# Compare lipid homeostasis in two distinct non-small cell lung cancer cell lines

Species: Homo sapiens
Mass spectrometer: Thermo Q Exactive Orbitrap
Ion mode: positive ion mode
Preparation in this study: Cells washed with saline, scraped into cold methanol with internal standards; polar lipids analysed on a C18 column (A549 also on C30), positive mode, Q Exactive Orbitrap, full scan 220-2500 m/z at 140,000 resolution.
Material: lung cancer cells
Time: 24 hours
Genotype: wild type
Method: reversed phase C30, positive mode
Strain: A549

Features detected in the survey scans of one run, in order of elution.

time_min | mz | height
19.36 | 813.547 | 1.9e5
19.36 | 710.656 | 1.9e5
19.37 | 796.587 | 1.3e6
19.37 | 840.647 | 8.8e5
19.37 | 735.734 | 3.3e5
19.37 | 679.670 | 2.0e5
19.39 | 766.574 | 4.0e5
19.39 | 692.703 | 3.5e5
19.39 | 801.601 | 2.9e5
19.39 | 734.569 | 2.3e5
19.39 | 787.748 | 1.9e5
19.40 | 684.640 | 1.3e6
19.40 | 829.582 | 2.3e5
19.40 | 633.613 | 1.9e5
19.42 | 837.685 | 3.0e5
19.45 | 794.574 | 4.3e5
19.45 | 847.670 | 3.8e5
19.45 | 846.664 | 3.7e5
19.45 | 776.614 | 2.7e5
19.45 | 850.677 | 1.9e5
19.46 | 585.535 | 2.0e5
19.47 | 740.701 | 2.1e5
19.49 | 787.662 | 1.0e6
19.49 | 711.716 | 5.7e5
19.49 | 851.623 | 2.2e5
19.49 | 849.676 | 2.2e5
19.49 | 556.442 | 2.0e5
19.49 | 853.688 | 1.9e5
19.50 | 822.635 | 3.7e5
19.50 | 779.624 | 3.3e5
19.50 | 772.274 | 2.7e5
19.50 | 848.673 | 2.3e5
19.50 | 873.687 | 2.2e5
19.53 | 870.676 | 2.1e5
19.55 | 757.584 | 1.1e6
19.55 | 866.663 | 3.4e5
19.55 | 897.654 | 2.8e5
19.55 | 776.555 | 2.6e5
19.55 | 467.262 | 1.9e5
19.56 | 729.671 | 7.7e5
